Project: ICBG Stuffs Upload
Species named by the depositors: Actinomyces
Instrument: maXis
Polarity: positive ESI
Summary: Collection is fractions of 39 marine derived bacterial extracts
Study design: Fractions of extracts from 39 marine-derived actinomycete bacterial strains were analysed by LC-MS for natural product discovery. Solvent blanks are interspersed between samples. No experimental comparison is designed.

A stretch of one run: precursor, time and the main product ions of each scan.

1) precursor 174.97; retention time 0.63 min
66.34 419
88.95 335
97.96 365
102.97 335
120.95 305
125.47 287
138.95 999
140.95 281
140.97 281
156.96 832
158.96 329
162.76 281
167.95 287
174.98 849

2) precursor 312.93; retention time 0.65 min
140.49 285
170.92 213
194.97 217
226.39 208
245.86 217
252.41 272
258.90 361
270.87 230
276.91 999
282.87 217
294.93 455
295.92 366
300.90 213
312.93 323

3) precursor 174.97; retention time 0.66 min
66.40 278
72.68 297
97.96 356
120.96 268
134.48 283
134.98 288
138.95 443
140.96 351
142.99 273
145.96 278
152.17 273
152.95 492
156.96 595
174.97 999

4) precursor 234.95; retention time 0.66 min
52.13 436
89.09 481
108.93 436
115.97 445
150.91 445
167.91 445
180.92 627
194.91 527
198.93 690
201.93 463
216.93 736
218.93 599
229.52 481
234.95 999

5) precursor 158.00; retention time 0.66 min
89.95 337
97.95 288
99.45 293
106.50 326
107.46 380
108.46 310
115.97 527
133.98 727
134.94 402
134.98 510
142.98 999
143.98 358
151.99 348
152.95 440

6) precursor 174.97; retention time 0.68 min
50.40 172
95.10 185
97.96 176
115.97 179
116.97 211
124.98 179
138.95 449
139.95 185
140.96 280
152.97 228
156.96 631
157.05 195
162.46 182
174.97 999

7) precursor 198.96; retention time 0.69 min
58.28 379
76.25 386
82.17 416
85.13 371
104.91 363
106.81 371
138.95 999
140.96 696
147.54 416
152.94 394
156.96 749
158.97 893
176.01 386
176.98 984

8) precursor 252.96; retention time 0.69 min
77.52 131
134.07 139
138.97 143
160.95 141
169.41 136
180.93 187
198.93 255
211.91 139
216.94 284
233.26 151
234.95 999
235.95 134
236.95 262
252.96 139

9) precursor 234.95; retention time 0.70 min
97.99 205
107.55 232
118.84 205
124.98 232
135.94 228
145.96 252
166.91 260
180.92 275
186.93 271
193.95 240
198.93 999
199.93 271
208.93 368
234.95 639

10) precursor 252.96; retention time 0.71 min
80.61 140
87.07 154
114.95 151
149.18 138
159.11 151
183.91 245
193.94 146
194.91 148
198.93 533
208.92 211
216.94 536
217.29 140
234.95 999
252.96 169

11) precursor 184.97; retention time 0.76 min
88.95 182
97.97 171
115.97 283
123.44 182
124.97 210
133.98 999
134.95 178
134.99 220
135.97 206
142.98 307
143.98 171
145.00 196
154.96 182
164.46 230

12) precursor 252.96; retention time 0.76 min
176.01 205
178.92 217
180.92 409
197.89 183
198.93 999
208.92 339
216.94 617
217.94 315
218.94 174
230.93 177
234.43 192
234.95 791
236.95 183
252.96 180

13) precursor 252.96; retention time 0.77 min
59.06 175
65.30 187
98.04 205
104.85 187
185.93 208
198.93 875
199.92 300
208.93 181
216.94 771
234.95 999
235.94 178
236.95 231
252.94 208
252.97 255

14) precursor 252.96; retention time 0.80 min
77.22 180
158.93 194
180.92 342
196.43 200
198.93 522
199.92 442
200.93 194
203.90 197
216.94 588
230.93 194
234.95 999
235.94 194
236.94 328
252.95 294

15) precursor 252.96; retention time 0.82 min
120.95 197
143.79 98
163.97 98
165.92 118
181.91 154
185.93 109
198.93 454
216.94 421
218.89 113
234.95 999
235.95 145
236.94 143
252.82 100
252.96 150

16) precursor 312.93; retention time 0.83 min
70.49 269
131.89 329
190.88 311
207.38 431
214.88 311
234.40 281
237.87 311
238.92 323
252.43 299
258.89 999
269.91 311
278.90 323
294.92 604
308.38 281

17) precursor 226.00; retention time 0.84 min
110.01 346
120.95 816
134.84 313
137.19 300
138.96 594
153.98 327
164.46 300
166.95 450
167.91 300
174.98 999
184.97 340
194.03 398
194.10 366
209.96 307

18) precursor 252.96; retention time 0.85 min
131.97 215
150.91 219
180.92 241
186.94 222
198.93 999
199.93 354
200.96 215
201.95 211
208.93 332
216.94 561
233.40 215
234.95 521
236.95 332
252.97 339

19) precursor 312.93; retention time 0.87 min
181.39 392
209.87 384
214.39 400
225.94 407
232.97 377
233.41 384
253.95 484
255.89 346
258.90 776
276.91 999
277.90 392
278.91 530
294.92 753
295.91 484

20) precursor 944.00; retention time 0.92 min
136.68 41
191.58 154
442.98 290
657.80 89
747.61 230
780.45 207
781.12 349
789.57 266
875.15 112
892.59 118
912.65 189
941.87 213
943.97 999

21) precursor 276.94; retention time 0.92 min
116.94 999
152.95 795
170.97 687
180.95 892
180.97 548
186.03 505
188.89 601
192.99 526
198.93 945
204.43 537
216.94 623
216.96 569
234.94 634
248.96 591

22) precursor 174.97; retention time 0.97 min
72.94 291
86.92 291
89.13 260
115.97 264
116.93 260
120.96 354
131.98 278
134.00 309
138.95 999
140.96 502
145.96 350
156.96 753
171.97 264
174.97 900

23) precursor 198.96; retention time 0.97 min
46.16 323
100.26 255
101.92 274
104.33 235
116.93 421
122.95 411
125.95 220
138.95 925
140.96 240
141.96 279
156.96 637
158.97 372
174.98 999
186.93 284

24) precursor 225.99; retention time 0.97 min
120.95 999
128.92 644
132.91 544
137.97 544
138.94 533
138.97 533
147.42 599
151.09 666
155.92 533
156.94 621
156.97 522
161.96 566
180.93 588
184.94 533

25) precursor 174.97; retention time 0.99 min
97.97 278
100.00 353
106.96 272
120.94 439
124.98 328
128.79 272
134.94 434
138.95 999
139.95 247
140.96 247
155.26 278
156.96 984
170.97 479
174.97 600

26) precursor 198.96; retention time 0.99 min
97.19 288
113.97 298
116.93 288
120.95 350
122.95 633
130.07 272
134.95 377
138.96 518
140.96 377
141.96 293
156.96 999
158.98 303
162.94 272
174.98 795

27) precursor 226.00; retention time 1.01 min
135.96 494
138.96 999
139.40 463
149.91 473
150.92 505
156.98 484
166.96 568
167.96 473
174.99 473
185.93 620
200.94 473
201.64 473
202.98 484
205.92 515

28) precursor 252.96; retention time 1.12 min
87.66 159
116.93 168
156.97 177
176.89 156
180.92 243
181.92 156
198.93 445
203.93 152
216.94 492
217.92 156
220.91 152
230.93 156
234.95 999
252.96 237

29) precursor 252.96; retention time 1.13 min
70.14 174
174.46 205
180.92 296
185.92 199
198.93 660
199.93 261
200.93 205
203.91 174
208.92 240
216.94 675
221.93 177
223.09 215
234.95 999
252.95 196

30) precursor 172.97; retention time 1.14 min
88.96 222
94.49 201
100.16 227
106.97 615
116.93 999
124.98 545
125.48 201
133.00 201
133.98 253
138.95 615
152.95 380
152.97 209
156.96 794
164.46 196

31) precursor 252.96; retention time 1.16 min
47.95 176
61.40 173
139.69 182
156.97 182
163.96 188
170.96 163
180.92 234
183.96 176
184.55 179
198.93 389
200.93 265
208.92 268
216.94 999
234.95 860

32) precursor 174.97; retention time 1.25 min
47.07 306
52.64 291
56.85 315
74.04 276
134.95 490
136.94 310
138.95 999
154.96 276
156.96 597
156.98 281
158.97 335
168.97 281
170.96 369
174.97 373

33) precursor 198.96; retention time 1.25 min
46.22 197
68.49 282
100.96 205
102.15 222
104.95 218
138.96 508
139.96 302
140.96 451
156.96 999
158.97 447
158.99 193
166.98 197
174.97 560
194.98 201

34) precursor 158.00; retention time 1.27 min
66.14 752
97.96 557
98.46 486
100.98 433
106.97 548
106.99 486
115.97 424
120.17 433
124.97 477
125.47 477
133.98 725
134.94 672
134.98 999
142.98 601

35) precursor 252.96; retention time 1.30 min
101.95 198
120.96 214
122.74 195
137.19 165
158.93 217
164.80 185
167.91 302
180.92 260
185.94 165
198.93 824
216.94 694
234.95 999
236.98 188
252.95 399

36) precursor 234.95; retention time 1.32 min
128.07 221
137.95 251
152.96 266
168.92 241
178.92 231
180.91 291
186.92 241
188.93 216
195.93 296
199.91 226
203.41 216
204.96 236
216.94 552
234.95 999

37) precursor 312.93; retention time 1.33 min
59.04 322
215.87 223
236.39 284
237.87 232
243.97 241
251.92 270
258.90 999
262.91 241
266.91 223
268.91 327
269.92 284
276.91 644
294.91 686
312.93 388

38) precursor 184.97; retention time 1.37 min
89.45 586
97.96 356
103.94 324
104.96 387
106.97 559
115.97 534
116.97 309
117.47 319
124.97 570
125.47 319
133.98 999
144.98 403
145.95 324
163.97 324

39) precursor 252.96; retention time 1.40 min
120.58 184
127.67 158
167.63 220
168.93 278
198.93 550
199.93 168
200.93 443
214.92 155
216.94 640
226.04 171
234.95 999
236.94 200
237.98 165
252.95 226

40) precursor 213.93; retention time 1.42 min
85.65 201
97.96 365
97.97 264
106.96 197
122.07 264
124.98 201
125.47 453
133.98 999
136.95 197
143.99 218
161.06 235
168.97 243
170.96 235
193.95 206

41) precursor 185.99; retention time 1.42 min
92.45 467
97.96 559
98.96 816
106.96 605
116.93 660
116.97 477
121.60 678
124.97 999
133.98 752
134.98 586
142.98 504
152.95 632
163.97 486
176.98 477

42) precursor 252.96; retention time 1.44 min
98.97 169
116.97 172
148.94 178
168.93 272
173.92 184
180.92 244
194.91 200
198.93 999
199.93 206
216.94 390
234.64 178
234.95 771
239.93 172
252.95 278

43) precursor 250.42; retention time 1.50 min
87.61 178
105.94 174
116.94 196
120.96 185
164.98 196
198.92 266
198.94 185
199.92 189
202.44 244
204.09 174
207.45 181
216.93 326
232.97 189
234.95 999

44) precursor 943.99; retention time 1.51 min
524.22 350
540.80 290
664.69 512
675.28 205
682.39 120
706.70 239
716.14 444
725.42 222
734.98 555
848.25 316
921.98 376
931.42 94
940.96 444
944.00 999

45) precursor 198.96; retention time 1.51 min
91.84 220
109.86 216
110.98 220
120.95 220
122.95 334
134.94 264
138.95 449
140.96 400
152.95 233
156.96 383
158.97 392
174.97 999
175.97 220
176.98 352

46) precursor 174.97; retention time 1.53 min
53.97 341
70.97 312
115.97 329
124.97 531
125.02 347
133.98 525
138.95 519
150.96 318
152.95 508
153.98 341
156.96 999
157.98 549
158.96 445
174.97 803

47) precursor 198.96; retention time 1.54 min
52.44 288
72.25 347
118.93 311
120.95 511
134.95 335
138.95 999
138.96 823
140.96 482
154.94 353
156.96 787
156.98 347
174.97 640
175.98 317
183.12 376

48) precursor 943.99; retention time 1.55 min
120.00 374
401.89 420
480.47 389
590.71 168
650.21 473
724.45 206
766.77 214
790.01 259
790.55 183
800.74 267
825.56 290
922.18 191
943.99 999
944.09 221

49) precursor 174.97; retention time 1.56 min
66.87 432
80.56 331
81.86 358
111.75 344
132.44 446
133.98 635
138.95 547
140.98 371
146.96 324
152.95 344
156.96 999
157.94 338
158.97 439
174.98 547

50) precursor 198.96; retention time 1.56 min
50.03 317
116.93 520
122.95 299
134.94 335
136.94 323
138.95 999
143.95 329
156.96 898
169.07 317
173.46 335
174.97 754
175.97 311
176.98 383
193.99 335

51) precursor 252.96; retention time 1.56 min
115.05 219
120.96 396
178.90 200
180.92 315
198.93 565
200.92 211
208.92 330
210.94 261
216.94 745
217.94 200
234.95 999
235.94 311
236.95 284
252.95 453

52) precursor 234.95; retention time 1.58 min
92.88 265
112.16 255
128.20 260
138.97 265
170.97 255
178.92 270
179.97 275
198.93 674
199.93 325
212.92 285
216.94 519
218.93 270
231.94 330
234.95 999

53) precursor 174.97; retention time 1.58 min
73.03 306
97.96 317
99.46 276
107.39 335
116.94 394
117.98 270
122.94 376
124.97 335
138.95 999
140.97 329
156.96 564
156.96 306
158.97 276
174.97 881

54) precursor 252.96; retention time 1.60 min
136.95 210
149.46 214
180.93 248
198.93 999
198.96 297
200.92 263
208.92 330
213.92 308
216.93 567
234.95 597
235.98 222
236.95 285
238.92 259
252.95 466

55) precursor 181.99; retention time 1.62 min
88.96 304
97.00 204
97.95 291
99.93 223
106.96 513
115.97 281
120.50 204
131.99 209
133.98 409
134.98 209
142.98 999
156.98 245
163.96 309
164.03 227

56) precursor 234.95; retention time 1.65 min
74.14 244
108.46 235
124.01 227
133.56 227
133.98 223
164.93 244
168.93 223
180.92 219
184.96 227
189.44 260
198.93 219
216.94 512
218.89 235
234.95 999

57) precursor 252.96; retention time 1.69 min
111.07 204
133.60 204
164.02 201
180.93 227
184.20 208
198.93 984
200.93 344
216.28 201
216.94 999
218.94 220
219.93 208
230.92 189
234.95 795
252.96 462

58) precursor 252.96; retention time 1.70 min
52.92 244
98.08 177
127.91 224
131.07 174
185.93 184
198.93 719
199.93 271
200.92 471
211.89 220
216.95 999
217.94 177
224.40 194
234.95 785
235.95 247

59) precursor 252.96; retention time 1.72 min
156.97 286
168.93 244
178.92 239
180.92 352
198.92 877
199.93 244
208.93 305
216.94 859
217.94 413
218.92 235
234.95 999
235.95 286
252.95 314
253.17 267

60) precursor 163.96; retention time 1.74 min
57.81 414
88.96 644
97.96 381
106.96 999
107.46 361
110.06 329
115.97 368
120.65 355
124.98 361
133.82 388
133.98 355
134.94 342
136.95 315
142.99 388
